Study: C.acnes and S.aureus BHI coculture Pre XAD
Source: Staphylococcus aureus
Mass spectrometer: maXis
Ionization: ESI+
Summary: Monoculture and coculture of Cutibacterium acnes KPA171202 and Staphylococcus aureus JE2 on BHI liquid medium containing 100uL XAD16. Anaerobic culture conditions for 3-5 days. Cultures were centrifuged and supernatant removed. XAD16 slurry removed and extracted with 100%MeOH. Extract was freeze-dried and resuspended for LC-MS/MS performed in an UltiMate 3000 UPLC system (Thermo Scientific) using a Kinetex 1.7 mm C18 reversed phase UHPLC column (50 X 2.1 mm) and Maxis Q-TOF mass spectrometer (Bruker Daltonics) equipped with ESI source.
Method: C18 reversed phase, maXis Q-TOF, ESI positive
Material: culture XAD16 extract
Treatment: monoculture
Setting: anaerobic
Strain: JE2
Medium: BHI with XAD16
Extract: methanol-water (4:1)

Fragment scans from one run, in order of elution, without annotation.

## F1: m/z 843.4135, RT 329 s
| m/z | rel. int. |
|---|---|
| 169.140 | 13 |
| 215.145 | 15 |
| 245.117 | 19 |
| 272.164 | 11 |
| 407.239 | 10 |
| 409.223 | 10 |
| 437.208 | 18 |
| 504.293 | 15 |
| 603.370 | 100 |
| 604.363 | 38 |
| 744.379 | 92 |
| 745.379 | 45 |

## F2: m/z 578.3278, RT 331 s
| m/z | rel. int. |
|---|---|
| 120.080 | 10 |
| 126.051 | 7 |
| 132.100 | 10 |
| 155.117 | 14 |
| 167.120 | 7 |
| 169.133 | 8 |
| 183.112 | 15 |
| 183.152 | 9 |
| 195.113 | 15 |
| 197.132 | 11 |
| 200.140 | 100 |
| 201.142 | 9 |
| 211.149 | 10 |
| 215.140 | 7 |
| 217.137 | 17 |
| 228.136 | 21 |
| 229.153 | 19 |
| 244.131 | 11 |
| 245.123 | 23 |
| 279.169 | 11 |
| 280.176 | 7 |
| 296.194 | 12 |
| 308.201 | 8 |
| 309.167 | 7 |
| 314.197 | 8 |
| 326.205 | 24 |
| 327.211 | 8 |
| 342.186 | 12 |
| 376.220 | 21 |
| 391.229 | 8 |
| 395.264 | 14 |
| 409.231 | 9 |
| 473.281 | 66 |
| 474.282 | 24 |
| 492.328 | 7 |
| 537.291 | 10 |

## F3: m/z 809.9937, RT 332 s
| m/z | rel. int. |
|---|---|
| 120.082 | 1 |
| 195.112 | 1 |
| 197.128 | 2 |
| 211.142 | 1 |
| 217.133 | 1 |
| 229.150 | 2 |
| 245.119 | 3 |
| 279.162 | 2 |
| 314.175 | 1 |
| 342.178 | 7 |
| 343.182 | 2 |
| 344.184 | 1 |
| 360.190 | 3 |
| 376.218 | 7 |
| 377.229 | 2 |
| 409.240 | 1 |
| 455.250 | 1 |
| 473.269 | 100 |
| 474.274 | 34 |
| 475.273 | 7 |
| 524.292 | 1 |
| 537.282 | 1 |
| 572.337 | 4 |
| 573.337 | 3 |
| 638.338 | 3 |
| 639.339 | 1 |
| 650.383 | 1 |
| 733.427 | 1 |
| 751.421 | 4 |
| 752.419 | 2 |
| 808.330 | 2 |

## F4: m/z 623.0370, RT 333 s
| m/z | rel. int. |
|---|---|
| 125.990 | 3 |
| 183.152 | 6 |
| 229.159 | 6 |
| 230.118 | 5 |
| 244.133 | 4 |
| 248.987 | 3 |
| 289.949 | 5 |
| 290.929 | 4 |
| 291.943 | 5 |
| 329.962 | 4 |
| 331.958 | 9 |
| 351.966 | 7 |
| 352.951 | 3 |
| 353.956 | 5 |
| 393.976 | 20 |
| 413.983 | 15 |
| 415.978 | 12 |
| 455.996 | 19 |
| 457.998 | 5 |
| 476.004 | 21 |
| 477.997 | 30 |
| 479.003 | 5 |
| 540.017 | 91 |
| 541.015 | 9 |
| 558.027 | 30 |
| 623.044 | 100 |

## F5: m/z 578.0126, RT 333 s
| m/z | rel. int. |
|---|---|
| 116.074 | 19 |
| 120.083 | 16 |
| 126.058 | 11 |
| 141.103 | 12 |
| 183.118 | 19 |
| 183.151 | 25 |
| 195.114 | 20 |
| 197.133 | 22 |
| 200.140 | 100 |
| 201.145 | 22 |
| 211.125 | 12 |
| 211.147 | 37 |
| 215.142 | 14 |
| 217.134 | 26 |
| 228.137 | 28 |
| 229.157 | 40 |
| 230.115 | 13 |
| 239.147 | 9 |
| 244.138 | 12 |
| 245.128 | 17 |
| 279.175 | 25 |
| 296.168 | 10 |
| 296.200 | 12 |
| 308.202 | 19 |
| 326.219 | 25 |
| 342.185 | 20 |
| 351.167 | 51 |
| 352.173 | 11 |
| 360.195 | 10 |
| 376.217 | 19 |
| 391.242 | 11 |
| 395.270 | 13 |
| 473.283 | 80 |
| 474.282 | 22 |
| 537.311 | 15 |
| 576.309 | 29 |

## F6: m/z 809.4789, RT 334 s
| m/z | rel. int. |
|---|---|
| 120.081 | 1 |
| 195.112 | 2 |
| 197.129 | 1 |
| 211.140 | 1 |
| 217.135 | 1 |
| 230.115 | 1 |
| 245.126 | 3 |
| 279.173 | 2 |
| 314.186 | 3 |
| 342.184 | 6 |
| 343.188 | 2 |
| 344.186 | 1 |
| 360.189 | 3 |
| 376.224 | 6 |
| 377.224 | 2 |
| 409.246 | 1 |
| 455.270 | 2 |
| 473.144 | 2 |
| 473.277 | 100 |
| 474.281 | 29 |
| 475.285 | 5 |
| 537.306 | 2 |
| 572.345 | 5 |
| 573.350 | 2 |
| 638.355 | 3 |
| 650.381 | 1 |
| 751.439 | 4 |
| 752.439 | 2 |

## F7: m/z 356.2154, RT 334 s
| m/z | rel. int. |
|---|---|
| 98.094 | 8 |
| 98.112 | 2 |
| 99.101 | 3 |
| 112.118 | 3 |
| 118.096 | 6 |
| 120.083 | 3 |
| 126.089 | 4 |
| 129.064 | 41 |
| 130.065 | 7 |
| 132.099 | 30 |
| 133.110 | 4 |
| 137.069 | 4 |
| 141.064 | 3 |
| 144.097 | 3 |
| 154.156 | 71 |
| 155.161 | 13 |
| 169.133 | 8 |
| 170.066 | 3 |
| 186.138 | 3 |
| 191.102 | 2 |
| 197.127 | 100 |
| 198.129 | 25 |
| 199.084 | 8 |
| 199.125 | 3 |
| 200.080 | 3 |
| 211.174 | 25 |
| 212.177 | 6 |
| 226.134 | 3 |
| 227.080 | 6 |
| 229.146 | 5 |
| 239.161 | 7 |
| 243.121 | 4 |
| 243.157 | 40 |
| 244.156 | 7 |
| 244.200 | 3 |
| 245.187 | 3 |

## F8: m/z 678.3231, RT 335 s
| m/z | rel. int. |
|---|---|
| 167.076 | 8 |
| 183.152 | 3 |
| 184.109 | 4 |
| 185.100 | 9 |
| 199.076 | 25 |
| 212.111 | 19 |
| 213.108 | 3 |
| 229.158 | 100 |
| 230.140 | 9 |
| 230.164 | 17 |
| 242.120 | 8 |
| 244.136 | 8 |
| 245.139 | 3 |
| 270.112 | 11 |
| 309.155 | 5 |
| 314.155 | 7 |
| 332.164 | 3 |
| 341.190 | 5 |
| 343.207 | 3 |
| 367.174 | 5 |
| 419.202 | 3 |
| 423.231 | 4 |
| 436.194 | 5 |
| 440.259 | 29 |
| 441.260 | 5 |
| 516.228 | 6 |
| 534.233 | 27 |
| 535.233 | 9 |
| 583.265 | 6 |
| 601.295 | 3 |
| 619.323 | 5 |
| 629.288 | 4 |
| 629.321 | 5 |
| 647.264 | 7 |
| 647.320 | 14 |
| 648.319 | 5 |

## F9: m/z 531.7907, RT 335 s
| m/z | rel. int. |
|---|---|
| 116.072 | 4 |
| 120.076 | 5 |
| 155.080 | 8 |
| 162.092 | 3 |
| 169.131 | 7 |
| 171.069 | 3 |
| 183.115 | 17 |
| 183.148 | 12 |
| 187.106 | 4 |
| 195.107 | 4 |
| 197.131 | 6 |
| 201.121 | 3 |
| 211.109 | 9 |
| 211.146 | 7 |
| 215.140 | 100 |
| 216.141 | 16 |
| 217.122 | 3 |
| 229.154 | 31 |
| 230.118 | 6 |
| 230.158 | 4 |
| 245.122 | 4 |
| 272.160 | 10 |
| 273.164 | 4 |
| 275.177 | 8 |
| 284.127 | 9 |
| 294.192 | 3 |
| 308.200 | 9 |
| 312.202 | 4 |
| 316.171 | 3 |
| 316.188 | 5 |
| 343.195 | 4 |
| 391.240 | 13 |
| 409.250 | 8 |
| 426.256 | 4 |
| 440.233 | 4 |
| 519.269 | 4 |

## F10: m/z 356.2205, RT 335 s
| m/z | rel. int. |
|---|---|
| 98.091 | 13 |
| 112.103 | 8 |
| 118.081 | 4 |
| 128.100 | 4 |
| 129.062 | 39 |
| 130.065 | 5 |
| 132.094 | 24 |
| 144.037 | 4 |
| 154.154 | 88 |
| 155.155 | 9 |
| 169.134 | 7 |
| 178.073 | 4 |
| 183.129 | 5 |
| 191.127 | 4 |
| 197.119 | 100 |
| 198.126 | 9 |
| 198.152 | 10 |
| 199.076 | 15 |
| 199.108 | 9 |
| 203.111 | 4 |
| 209.066 | 7 |
| 211.173 | 24 |
| 212.176 | 6 |
| 227.068 | 5 |
| 227.095 | 6 |
| 229.130 | 6 |
| 229.148 | 6 |
| 229.174 | 6 |
| 239.157 | 6 |
| 239.189 | 5 |
| 243.170 | 36 |
| 244.152 | 4 |
| 244.201 | 5 |
| 291.123 | 4 |
| 319.121 | 5 |
| 319.137 | 6 |

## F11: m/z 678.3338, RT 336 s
| m/z | rel. int. |
|---|---|
| 157.111 | 5 |
| 167.090 | 6 |
| 185.071 | 6 |
| 185.107 | 8 |
| 199.057 | 15 |
| 199.086 | 20 |
| 212.071 | 12 |
| 212.118 | 21 |
| 229.129 | 55 |
| 229.170 | 100 |
| 230.103 | 6 |
| 230.128 | 15 |
| 230.173 | 16 |
| 242.132 | 6 |
| 244.115 | 7 |
| 244.148 | 13 |
| 245.146 | 8 |
| 270.078 | 9 |
| 270.128 | 13 |
| 309.172 | 7 |
| 314.164 | 7 |
| 440.212 | 18 |
| 440.279 | 23 |
| 441.214 | 6 |
| 441.288 | 6 |
| 516.237 | 5 |
| 534.174 | 12 |
| 534.255 | 23 |
| 535.157 | 6 |
| 535.261 | 13 |
| 583.283 | 6 |
| 619.339 | 6 |
| 647.218 | 8 |
| 647.291 | 8 |
| 647.344 | 13 |
| 648.340 | 6 |

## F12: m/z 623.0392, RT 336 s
| m/z | rel. int. |
|---|---|
| 183.162 | 5 |
| 248.990 | 5 |
| 263.120 | 6 |
| 269.951 | 4 |
| 287.955 | 5 |
| 289.915 | 4 |
| 289.953 | 9 |
| 331.923 | 6 |
| 331.973 | 12 |
| 351.910 | 5 |
| 351.982 | 9 |
| 353.977 | 6 |
| 391.996 | 6 |
| 393.987 | 22 |
| 395.945 | 4 |
| 395.975 | 5 |
| 413.944 | 7 |
| 413.992 | 16 |
| 415.933 | 6 |
| 415.991 | 13 |
| 416.976 | 5 |
| 455.940 | 9 |
| 456.007 | 22 |
| 458.001 | 6 |
| 475.939 | 10 |
| 476.017 | 27 |
| 477.943 | 15 |
| 478.013 | 44 |
| 479.018 | 5 |
| 539.970 | 43 |
| 540.033 | 100 |
| 540.939 | 6 |
| 541.028 | 13 |
| 557.955 | 15 |
| 558.047 | 41 |
| 559.016 | 4 |

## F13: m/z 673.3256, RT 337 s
| m/z | rel. int. |
|---|---|
| 115.083 | 1 |
| 120.079 | 2 |
| 130.053 | 4 |
| 147.071 | 19 |
| 155.085 | 2 |
| 169.133 | 1 |
| 183.143 | 3 |
| 197.122 | 2 |
| 198.121 | 2 |
| 199.106 | 1 |
| 199.138 | 1 |
| 211.139 | 2 |
| 212.094 | 1 |
| 215.135 | 1 |
| 217.121 | 1 |
| 226.118 | 2 |
| 227.099 | 8 |
| 229.150 | 4 |
| 233.121 | 2 |
| 239.135 | 1 |
| 244.126 | 100 |
| 245.128 | 10 |
| 246.130 | 2 |
| 261.115 | 1 |
| 263.139 | 1 |
| 266.097 | 1 |
| 267.129 | 24 |
| 268.138 | 6 |
| 326.187 | 1 |
| 326.213 | 1 |
| 341.170 | 1 |
| 369.191 | 1 |
| 391.197 | 2 |
| 430.194 | 3 |
| 473.263 | 4 |
| 670.398 | 4 |

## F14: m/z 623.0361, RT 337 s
| m/z | rel. int. |
|---|---|
| 183.155 | 4 |
| 229.146 | 6 |
| 263.097 | 6 |
| 269.929 | 4 |
| 287.943 | 4 |
| 289.938 | 5 |
| 290.920 | 6 |
| 311.935 | 4 |
| 331.939 | 8 |
| 331.978 | 5 |
| 351.958 | 8 |
| 351.986 | 5 |
| 353.955 | 6 |
| 373.962 | 4 |
| 393.964 | 19 |
| 413.972 | 11 |
| 415.969 | 12 |
| 455.978 | 14 |
| 456.023 | 8 |
| 457.976 | 6 |
| 475.988 | 20 |
| 477.980 | 36 |
| 478.971 | 5 |
| 478.994 | 4 |
| 539.994 | 100 |
| 541.001 | 11 |
| 541.053 | 6 |
| 558.006 | 36 |
| 558.058 | 14 |
| 558.990 | 4 |
| 559.016 | 4 |

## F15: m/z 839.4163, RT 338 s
| m/z | rel. int. |
|---|---|
| 136.075 | 6 |
| 155.082 | 11 |
| 211.144 | 6 |
| 212.100 | 8 |
| 215.140 | 13 |
| 217.133 | 9 |
| 226.119 | 6 |
| 227.099 | 6 |
| 229.156 | 18 |
| 230.112 | 17 |
| 244.130 | 10 |
| 245.114 | 40 |
| 246.117 | 9 |
| 247.124 | 6 |
| 256.130 | 13 |
| 284.124 | 100 |
| 285.125 | 17 |
| 316.123 | 7 |
| 326.210 | 6 |
| 340.159 | 6 |
| 342.176 | 9 |
| 344.181 | 15 |
| 345.188 | 6 |
| 360.207 | 6 |
| 369.209 | 20 |
| 370.215 | 6 |
| 397.209 | 61 |
| 398.213 | 15 |
| 455.273 | 6 |
| 480.211 | 11 |
| 496.277 | 31 |
| 497.275 | 11 |
| 583.319 | 18 |
| 593.295 | 7 |
| 643.325 | 65 |
| 644.337 | 19 |

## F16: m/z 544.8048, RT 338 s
| m/z | rel. int. |
|---|---|
| 116.063 | 9 |
| 120.073 | 14 |
| 130.080 | 15 |
| 147.074 | 27 |
| 156.083 | 10 |
| 169.129 | 26 |
| 197.123 | 26 |
| 207.111 | 11 |
| 211.100 | 15 |
| 211.139 | 9 |
| 217.132 | 15 |
| 227.096 | 12 |
| 229.151 | 21 |
| 233.127 | 11 |
| 244.126 | 100 |
| 245.108 | 55 |
| 246.095 | 10 |
| 267.122 | 11 |
| 267.156 | 9 |
| 296.199 | 16 |
| 338.115 | 11 |
| 338.140 | 15 |
| 342.150 | 15 |
| 342.181 | 19 |
| 358.201 | 10 |
| 409.210 | 21 |
| 409.270 | 10 |
| 437.201 | 24 |
| 437.241 | 10 |
| 455.247 | 19 |
| 456.274 | 9 |
| 472.276 | 11 |
| 536.279 | 10 |
| 542.228 | 9 |
| 542.288 | 9 |
| 543.292 | 12 |

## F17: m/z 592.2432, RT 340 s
| m/z | rel. int. |
|---|---|
| 120.091 | 16 |
| 130.074 | 56 |
| 132.088 | 17 |
| 133.093 | 8 |
| 139.050 | 9 |
| 153.054 | 13 |
| 159.100 | 11 |
| 166.092 | 15 |
| 183.159 | 10 |
| 187.092 | 16 |
| 188.080 | 100 |
| 189.085 | 15 |
| 199.114 | 7 |
| 205.099 | 64 |
| 206.086 | 8 |
| 206.100 | 9 |
| 206.119 | 7 |
| 212.129 | 7 |
| 217.110 | 8 |
| 225.112 | 11 |
| 227.087 | 7 |
| 229.143 | 14 |
| 229.174 | 8 |
| 231.110 | 10 |
| 231.130 | 11 |
| 253.082 | 8 |
| 270.117 | 76 |
| 270.140 | 72 |
| 271.130 | 19 |
| 277.131 | 8 |
| 280.100 | 9 |
| 298.127 | 16 |
| 316.119 | 64 |
| 316.150 | 63 |
| 317.125 | 19 |
| 317.145 | 19 |

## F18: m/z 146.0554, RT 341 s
| m/z | rel. int. |
|---|---|
| 116.031 | 2 |
| 117.058 | 63 |
| 118.065 | 100 |
| 119.068 | 17 |
| 121.014 | 2 |
| 128.067 | 2 |

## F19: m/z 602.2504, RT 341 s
| m/z | rel. int. |
|---|---|
| 116.075 | 16 |
| 120.069 | 7 |
| 120.088 | 7 |
| 130.055 | 5 |
| 154.091 | 4 |
| 155.087 | 4 |
| 167.090 | 18 |
| 168.084 | 5 |
| 169.140 | 7 |
| 183.151 | 5 |
| 197.132 | 6 |
| 211.153 | 4 |
| 215.079 | 5 |
| 217.136 | 100 |
| 218.139 | 16 |
| 227.103 | 4 |
| 229.128 | 5 |
| 229.151 | 9 |
| 243.073 | 7 |
| 244.131 | 4 |
| 245.134 | 34 |
| 246.137 | 7 |
| 257.071 | 6 |
| 257.097 | 4 |
| 263.143 | 19 |
| 279.149 | 4 |
| 300.179 | 5 |
| 312.152 | 4 |
| 340.146 | 20 |
| 341.155 | 5 |
| 360.095 | 5 |
| 360.190 | 16 |
| 360.214 | 15 |
| 361.193 | 4 |
| 361.220 | 5 |
| 487.237 | 4 |

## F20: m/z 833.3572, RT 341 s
| m/z | rel. int. |
|---|---|
| 136.080 | 14 |
| 157.101 | 4 |
| 185.102 | 7 |
| 187.075 | 3 |
| 197.109 | 4 |
| 197.139 | 4 |
| 211.152 | 3 |
| 215.145 | 3 |
| 225.127 | 6 |
| 229.165 | 7 |
| 233.137 | 3 |
| 242.094 | 4 |
| 244.128 | 4 |
| 260.132 | 100 |
| 261.130 | 13 |
| 326.196 | 5 |
| 326.218 | 5 |
| 340.144 | 22 |
| 341.136 | 6 |
| 341.168 | 7 |
| 383.144 | 6 |
| 383.181 | 8 |
| 383.213 | 13 |
| 384.199 | 4 |
| 411.165 | 24 |
| 411.201 | 32 |
| 412.134 | 4 |
| 412.171 | 7 |
| 412.219 | 6 |
| 412.261 | 3 |
| 423.188 | 5 |
| 423.224 | 4 |
| 546.287 | 3 |
| 574.211 | 5 |
| 574.267 | 5 |
| 574.316 | 5 |

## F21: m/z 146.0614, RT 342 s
| m/z | rel. int. |
|---|---|
| 98.994 | 3 |
| 115.044 | 3 |
| 117.051 | 64 |
| 118.059 | 100 |
| 119.064 | 19 |
| 121.029 | 3 |
| 134.061 | 5 |
| 146.063 | 3 |

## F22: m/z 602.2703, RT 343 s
| m/z | rel. int. |
|---|---|
| 116.058 | 11 |
| 116.072 | 11 |
| 120.070 | 7 |
| 120.089 | 6 |
| 130.052 | 12 |
| 144.082 | 6 |
| 167.069 | 14 |
| 197.120 | 6 |
| 199.083 | 6 |
| 199.125 | 5 |
| 215.069 | 6 |
| 217.113 | 100 |
| 218.129 | 12 |
| 227.093 | 14 |
| 229.093 | 7 |
| 229.134 | 13 |
| 229.177 | 7 |
| 230.082 | 5 |
| 231.092 | 5 |
| 243.061 | 10 |
| 245.100 | 39 |
| 245.131 | 25 |
| 246.100 | 9 |
| 257.080 | 9 |
| 257.127 | 5 |
| 263.118 | 20 |
| 263.188 | 6 |
| 340.097 | 27 |
| 340.158 | 15 |
| 341.097 | 7 |
| 341.164 | 7 |
| 342.153 | 7 |
| 344.138 | 5 |
| 344.177 | 6 |
| 360.159 | 10 |
| 360.232 | 13 |

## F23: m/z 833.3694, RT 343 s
| m/z | rel. int. |
|---|---|
| 136.074 | 7 |
| 157.094 | 9 |
| 163.061 | 10 |
| 185.097 | 7 |
| 195.112 | 7 |
| 197.113 | 6 |
| 197.128 | 6 |
| 211.096 | 6 |
| 215.117 | 8 |
| 225.116 | 11 |
| 225.135 | 8 |
| 229.137 | 15 |
| 229.162 | 15 |
| 230.124 | 9 |
| 244.127 | 14 |
| 245.111 | 18 |
| 254.147 | 6 |
| 260.123 | 100 |
| 261.121 | 13 |
| 261.142 | 9 |
| 263.148 | 7 |
| 326.190 | 15 |
| 340.151 | 34 |
| 341.141 | 9 |
| 344.169 | 6 |
| 360.168 | 11 |
| 360.187 | 11 |
| 383.157 | 6 |
| 383.194 | 23 |
| 384.220 | 6 |
| 411.195 | 46 |
| 412.192 | 7 |
| 477.259 | 8 |
| 546.227 | 7 |
| 558.293 | 9 |
| 574.239 | 6 |

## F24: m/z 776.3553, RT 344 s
| m/z | rel. int. |
|---|---|
| 136.080 | 19 |
| 137.079 | 2 |
| 187.072 | 2 |
| 197.134 | 7 |
| 203.096 | 100 |
| 204.102 | 10 |
| 205.096 | 2 |
| 207.113 | 2 |
| 225.124 | 12 |
| 226.120 | 2 |
| 229.142 | 2 |
| 229.178 | 1 |
| 261.125 | 2 |
| 312.173 | 2 |
| 340.132 | 55 |
| 341.135 | 11 |
| 342.137 | 2 |
| 365.165 | 2 |
| 365.199 | 2 |
| 366.159 | 12 |
| 367.148 | 2 |
| 383.066 | 1 |
| 383.170 | 26 |
| 384.182 | 6 |
| 411.047 | 1 |
| 411.170 | 76 |
| 412.176 | 15 |
| 413.174 | 3 |
| 529.212 | 2 |
| 546.239 | 9 |
| 546.312 | 3 |
| 547.244 | 2 |
| 574.233 | 14 |
| 574.317 | 6 |
| 575.240 | 5 |
| 575.313 | 2 |

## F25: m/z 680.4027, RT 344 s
| m/z | rel. int. |
|---|---|
| 147.069 | 15 |
| 147.095 | 4 |
| 155.074 | 5 |
| 169.129 | 15 |
| 183.137 | 6 |
| 185.078 | 4 |
| 197.123 | 8 |
| 207.113 | 4 |
| 211.142 | 8 |
| 214.132 | 9 |
| 215.136 | 4 |
| 217.117 | 5 |
| 227.092 | 5 |
| 227.125 | 6 |
| 229.085 | 4 |
| 229.146 | 17 |
| 229.177 | 6 |
| 230.110 | 7 |
| 241.155 | 8 |
| 242.134 | 4 |
| 243.130 | 9 |
| 244.124 | 100 |
| 245.109 | 7 |
| 245.128 | 7 |
| 245.176 | 4 |
| 246.129 | 4 |
| 265.113 | 5 |
| 326.206 | 5 |
| 327.206 | 4 |
| 338.205 | 20 |
| 339.199 | 5 |
| 355.204 | 4 |
| 440.239 | 7 |
| 441.231 | 4 |
| 473.269 | 9 |
| 638.307 | 4 |

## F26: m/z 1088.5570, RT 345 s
| m/z | rel. int. |
|---|---|
| 116.070 | 9 |
| 203.099 | 10 |
| 211.136 | 7 |
| 215.132 | 7 |
| 229.155 | 11 |
| 233.134 | 23 |
| 234.136 | 7 |
| 244.119 | 10 |
| 245.110 | 9 |
| 261.123 | 62 |
| 262.124 | 11 |
| 279.130 | 12 |
| 325.136 | 11 |
| 325.155 | 11 |
| 342.158 | 9 |
| 344.177 | 12 |
| 374.185 | 8 |
| 376.184 | 100 |
| 377.192 | 18 |
| 411.166 | 10 |
| 428.207 | 6 |
| 436.165 | 7 |
| 453.203 | 68 |
| 454.179 | 9 |
| 454.223 | 17 |
| 489.272 | 21 |
| 555.252 | 10 |
| 572.277 | 15 |
| 583.275 | 10 |
| 583.323 | 11 |
| 600.276 | 86 |
| 601.260 | 34 |
| 602.287 | 8 |
| 713.347 | 54 |
| 714.354 | 18 |
| 798.320 | 6 |

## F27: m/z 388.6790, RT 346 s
| m/z | rel. int. |
|---|---|
| 119.045 | 5 |
| 136.071 | 96 |
| 137.076 | 7 |
| 137.097 | 5 |
| 141.063 | 8 |
| 159.072 | 7 |
| 159.099 | 6 |
| 185.088 | 12 |
| 187.059 | 7 |
| 187.094 | 5 |
| 197.120 | 91 |
| 197.143 | 83 |
| 198.128 | 13 |
| 198.172 | 7 |
| 203.093 | 100 |
| 203.122 | 97 |
| 204.098 | 8 |
| 204.122 | 8 |
| 207.096 | 5 |
| 225.118 | 38 |
| 226.114 | 4 |
| 226.137 | 7 |
| 229.099 | 7 |
| 229.143 | 6 |
| 294.139 | 4 |
| 300.185 | 4 |
| 312.117 | 5 |
| 312.151 | 5 |
| 312.175 | 6 |
| 340.137 | 49 |
| 340.188 | 49 |
| 341.136 | 6 |
| 341.194 | 10 |
| 366.213 | 5 |
| 383.172 | 4 |
| 383.223 | 7 |

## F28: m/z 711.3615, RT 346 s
| m/z | rel. int. |
|---|---|
| 181.099 | 5 |
| 195.112 | 8 |
| 212.136 | 12 |
| 217.076 | 5 |
| 226.112 | 9 |
| 226.157 | 5 |
| 229.150 | 6 |
| 245.126 | 5 |
| 278.145 | 13 |
| 294.174 | 6 |
| 295.174 | 5 |
| 296.153 | 9 |
| 323.168 | 15 |
| 323.232 | 8 |
| 331.155 | 21 |
| 331.220 | 8 |
| 391.228 | 10 |
| 419.216 | 7 |
| 428.206 | 100 |
| 428.287 | 30 |
| 429.208 | 20 |
| 429.282 | 5 |
| 430.211 | 6 |
| 526.248 | 7 |
| 575.277 | 5 |
| 576.264 | 5 |
| 599.308 | 13 |
| 599.428 | 5 |
| 617.324 | 9 |
| 673.314 | 17 |
| 673.469 | 7 |
| 674.304 | 5 |
| 674.338 | 6 |
| 698.365 | 12 |
| 698.505 | 6 |
| 699.367 | 8 |

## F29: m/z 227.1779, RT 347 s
| m/z | rel. int. |
|---|---|
| 95.089 | 2 |
| 96.083 | 2 |
| 97.069 | 4 |
| 98.104 | 13 |
| 110.099 | 2 |
| 110.117 | 2 |
| 112.116 | 5 |
| 113.034 | 6 |
| 114.047 | 7 |
| 114.095 | 33 |
| 115.040 | 1 |
| 115.097 | 4 |
| 125.119 | 2 |
| 126.102 | 5 |
| 129.104 | 3 |
| 137.147 | 2 |
| 140.115 | 2 |
| 143.125 | 2 |
| 148.090 | 2 |
| 154.168 | 100 |
| 155.175 | 12 |
| 164.159 | 2 |
| 167.062 | 6 |
| 170.078 | 2 |
| 171.130 | 2 |
| 181.154 | 2 |
| 182.165 | 31 |
| 183.152 | 4 |
| 183.175 | 4 |
| 185.070 | 6 |
| 185.094 | 2 |
| 186.071 | 3 |
| 199.180 | 14 |
| 200.187 | 2 |
| 213.071 | 2 |
| 225.161 | 2 |

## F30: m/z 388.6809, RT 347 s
| m/z | rel. int. |
|---|---|
| 106.036 | 2 |
| 106.055 | 2 |
| 119.045 | 3 |
| 119.064 | 2 |
| 129.064 | 2 |
| 136.070 | 50 |
| 137.082 | 6 |
| 141.079 | 4 |
| 159.070 | 8 |
| 184.069 | 2 |
| 184.092 | 3 |
| 185.094 | 10 |
| 187.062 | 4 |
| 187.106 | 3 |
| 197.123 | 77 |
| 198.129 | 8 |
| 203.097 | 100 |
| 204.101 | 7 |
| 207.117 | 3 |
| 225.119 | 42 |
| 226.138 | 4 |
| 227.167 | 2 |
| 229.063 | 2 |
| 229.100 | 8 |
| 233.117 | 2 |
| 257.122 | 3 |
| 279.089 | 3 |
| 294.124 | 2 |
| 300.149 | 4 |
| 312.146 | 4 |
| 340.143 | 52 |
| 341.140 | 6 |
| 341.213 | 2 |
| 348.154 | 2 |
| 366.160 | 4 |
| 383.180 | 5 |

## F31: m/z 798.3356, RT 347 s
| m/z | rel. int. |
|---|---|
| 102.057 | 3 |
| 197.130 | 7 |
| 203.104 | 5 |
| 213.091 | 4 |
| 225.124 | 7 |
| 226.129 | 2 |
| 229.157 | 2 |
| 230.115 | 60 |
| 231.117 | 10 |
| 243.139 | 2 |
| 244.132 | 2 |
| 326.175 | 2 |
| 329.184 | 5 |
| 340.153 | 3 |
| 354.167 | 24 |
| 355.172 | 7 |
| 362.136 | 2 |
| 388.150 | 2 |
| 411.189 | 2 |
| 433.171 | 2 |
| 439.256 | 15 |
| 440.262 | 5 |
| 441.181 | 2 |
| 459.187 | 17 |
| 460.193 | 4 |
| 467.251 | 24 |
| 468.252 | 10 |
| 566.323 | 7 |
| 567.319 | 3 |
| 568.237 | 2 |
| 711.298 | 6 |
| 712.303 | 2 |
| 736.328 | 2 |
| 780.319 | 5 |
| 784.290 | 2 |
| 798.331 | 100 |

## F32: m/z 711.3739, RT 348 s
| m/z | rel. int. |
|---|---|
| 120.082 | 6 |
| 195.113 | 5 |
| 212.139 | 11 |
| 216.094 | 5 |
| 226.116 | 9 |
| 229.154 | 14 |
| 234.105 | 6 |
| 245.125 | 5 |
| 268.169 | 5 |
| 278.150 | 7 |
| 294.180 | 6 |
| 296.161 | 10 |
| 314.138 | 6 |
| 323.174 | 18 |
| 331.162 | 34 |
| 377.214 | 5 |
| 391.233 | 9 |
| 395.225 | 6 |
| 410.201 | 5 |
| 411.196 | 6 |
| 419.235 | 10 |
| 428.212 | 100 |
| 428.304 | 8 |
| 429.216 | 19 |
| 430.215 | 6 |
| 440.252 | 5 |
| 526.270 | 9 |
| 575.284 | 6 |
| 599.322 | 12 |
| 617.308 | 7 |
| 673.333 | 17 |
| 674.341 | 8 |
| 675.335 | 5 |
| 698.383 | 16 |
| 699.394 | 7 |
| 709.324 | 7 |

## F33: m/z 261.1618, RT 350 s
| m/z | rel. int. |
|---|---|
| 103.053 | 14 |
| 103.070 | 8 |
| 105.065 | 7 |
| 105.085 | 9 |
| 106.080 | 2 |
| 113.032 | 9 |
| 113.052 | 6 |
| 114.053 | 6 |
| 114.091 | 8 |
| 114.112 | 6 |
| 117.068 | 3 |
| 120.076 | 100 |
| 120.097 | 79 |
| 121.078 | 11 |
| 121.103 | 8 |
| 129.071 | 3 |
| 131.046 | 2 |
| 131.067 | 2 |
| 132.080 | 9 |
| 132.101 | 7 |
| 143.079 | 2 |
| 146.089 | 3 |
| 146.119 | 2 |
| 148.090 | 3 |
| 170.102 | 6 |
| 170.125 | 5 |
| 171.108 | 2 |
| 188.135 | 28 |
| 189.137 | 5 |
| 189.175 | 3 |
| 198.124 | 2 |
| 216.141 | 9 |
| 217.096 | 2 |
| 217.148 | 2 |
| 233.162 | 6 |
| 261.162 | 6 |

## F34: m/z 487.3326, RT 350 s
| m/z | rel. int. |
|---|---|
| 114.094 | 5 |
| 116.075 | 3 |
| 120.085 | 50 |
| 121.090 | 4 |
| 148.076 | 1 |
| 154.162 | 5 |
| 170.107 | 2 |
| 171.115 | 1 |
| 181.096 | 1 |
| 182.158 | 13 |
| 183.163 | 1 |
| 188.148 | 19 |
| 189.150 | 2 |
| 199.186 | 7 |
| 216.145 | 15 |
| 217.150 | 2 |
| 227.182 | 57 |
| 228.185 | 10 |
| 231.122 | 1 |
| 233.171 | 30 |
| 234.175 | 4 |
| 261.168 | 100 |
| 262.171 | 18 |
| 262.226 | 1 |
| 263.171 | 2 |
| 341.119 | 1 |

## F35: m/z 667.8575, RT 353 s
| m/z | rel. int. |
|---|---|
| 120.085 | 5 |
| 126.061 | 4 |
| 147.082 | 11 |
| 181.103 | 6 |
| 183.156 | 6 |
| 209.100 | 4 |
| 211.149 | 4 |
| 217.142 | 4 |
| 227.117 | 5 |
| 229.161 | 9 |
| 230.169 | 4 |
| 244.138 | 61 |
| 245.134 | 11 |
| 268.181 | 7 |
| 278.159 | 11 |
| 294.197 | 6 |
| 296.166 | 6 |
| 324.178 | 5 |
| 341.192 | 100 |
| 342.193 | 15 |
| 343.201 | 4 |
| 349.241 | 4 |
| 367.247 | 4 |
| 377.231 | 6 |
| 391.240 | 7 |
| 395.238 | 9 |
| 419.237 | 5 |
| 488.258 | 5 |
| 526.283 | 13 |
| 528.301 | 4 |
| 599.341 | 11 |
| 600.339 | 5 |
| 617.353 | 5 |
| 618.354 | 4 |
| 645.362 | 5 |
| 665.349 | 8 |

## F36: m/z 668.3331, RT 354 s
| m/z | rel. int. |
|---|---|
| 116.070 | 5 |
| 120.081 | 6 |
| 130.058 | 7 |
| 136.075 | 4 |
| 147.079 | 9 |
| 195.115 | 4 |
| 197.145 | 4 |
| 199.113 | 5 |
| 209.094 | 4 |
| 217.133 | 7 |
| 227.103 | 4 |
| 229.161 | 13 |
| 230.113 | 6 |
| 244.135 | 56 |
| 245.132 | 15 |
| 268.175 | 9 |
| 278.160 | 7 |
| 279.130 | 4 |
| 294.190 | 4 |
| 296.169 | 11 |
| 324.166 | 5 |
| 341.186 | 100 |
| 342.194 | 19 |
| 343.210 | 5 |
| 344.180 | 7 |
| 391.239 | 8 |
| 395.227 | 5 |
| 473.276 | 5 |
| 488.265 | 8 |
| 526.282 | 8 |
| 599.332 | 11 |
| 600.335 | 7 |
| 617.323 | 5 |
| 645.369 | 4 |
| 665.346 | 7 |
| 666.350 | 7 |

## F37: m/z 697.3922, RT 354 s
| m/z | rel. int. |
|---|---|
| 183.150 | 3 |
| 199.113 | 3 |
| 201.127 | 9 |
| 211.154 | 3 |
| 215.143 | 4 |
| 217.125 | 7 |
| 218.130 | 3 |
| 229.122 | 7 |
| 229.160 | 12 |
| 230.118 | 6 |
| 244.132 | 5 |
| 245.119 | 100 |
| 246.121 | 12 |
| 267.146 | 6 |
| 302.177 | 4 |
| 308.201 | 6 |
| 314.202 | 4 |
| 342.189 | 11 |
| 356.157 | 4 |
| 358.216 | 4 |
| 380.227 | 5 |
| 427.282 | 3 |
| 455.273 | 12 |
| 456.280 | 3 |
| 472.304 | 7 |
| 473.293 | 15 |
| 474.286 | 4 |
| 486.282 | 5 |
| 537.321 | 3 |
| 555.349 | 6 |
| 583.342 | 21 |
| 584.338 | 9 |
| 638.372 | 7 |
| 683.414 | 4 |
| 695.324 | 17 |
| 695.385 | 6 |

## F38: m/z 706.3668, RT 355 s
| m/z | rel. int. |
|---|---|
| 133.063 | 2 |
| 136.076 | 4 |
| 155.080 | 3 |
| 183.148 | 6 |
| 185.163 | 2 |
| 211.146 | 2 |
| 213.086 | 5 |
| 217.132 | 3 |
| 229.153 | 4 |
| 230.113 | 100 |
| 231.115 | 12 |
| 244.126 | 2 |
| 245.126 | 6 |
| 252.134 | 5 |
| 294.144 | 5 |
| 312.155 | 9 |
| 337.224 | 21 |
| 338.227 | 3 |
| 365.216 | 26 |
| 366.222 | 4 |
| 383.227 | 23 |
| 384.233 | 4 |
| 399.203 | 5 |
| 408.191 | 3 |
| 411.224 | 34 |
| 412.222 | 6 |
| 512.285 | 2 |
| 574.289 | 10 |
| 575.284 | 3 |
| 577.300 | 2 |
| 581.345 | 4 |
| 582.344 | 2 |
| 594.325 | 15 |
| 595.331 | 5 |
| 609.334 | 13 |
| 610.336 | 5 |

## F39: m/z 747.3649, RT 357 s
| m/z | rel. int. |
|---|---|
| 116.067 | 6 |
| 136.072 | 4 |
| 136.086 | 3 |
| 183.145 | 3 |
| 211.155 | 3 |
| 229.138 | 3 |
| 233.119 | 100 |
| 234.121 | 12 |
| 235.146 | 2 |
| 244.130 | 3 |
| 261.113 | 48 |
| 262.113 | 6 |
| 262.157 | 5 |
| 279.127 | 10 |
| 279.167 | 6 |
| 280.131 | 3 |
| 344.181 | 3 |
| 344.246 | 2 |
| 372.177 | 7 |
| 372.245 | 5 |
| 373.186 | 2 |
| 374.174 | 2 |
| 376.169 | 17 |
| 376.228 | 15 |
| 377.159 | 4 |
| 377.189 | 3 |
| 377.231 | 3 |
| 441.222 | 3 |
| 441.303 | 2 |
| 469.190 | 5 |
| 469.252 | 5 |
| 469.297 | 6 |
| 470.242 | 3 |
| 470.306 | 3 |
| 604.340 | 2 |
| 604.384 | 3 |

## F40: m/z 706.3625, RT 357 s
| m/z | rel. int. |
|---|---|
| 183.155 | 11 |
| 213.080 | 11 |
| 229.151 | 13 |
| 230.127 | 100 |
| 231.104 | 8 |
| 231.144 | 8 |
| 244.140 | 7 |
| 245.113 | 22 |
| 245.141 | 11 |
| 252.113 | 7 |
| 294.158 | 9 |
| 312.157 | 13 |
| 312.192 | 12 |
| 337.182 | 18 |
| 337.211 | 15 |
| 337.237 | 17 |
| 337.264 | 15 |
| 338.224 | 7 |
| 365.171 | 20 |
| 365.219 | 24 |
| 365.263 | 19 |
| 383.178 | 16 |
| 383.234 | 25 |
| 399.170 | 7 |
| 411.195 | 31 |
| 411.236 | 35 |
| 412.230 | 7 |
| 574.259 | 10 |
| 574.325 | 10 |
| 581.365 | 9 |
| 594.262 | 12 |
| 594.315 | 17 |
| 595.361 | 8 |
| 609.246 | 7 |
| 609.341 | 17 |
| 609.366 | 21 |
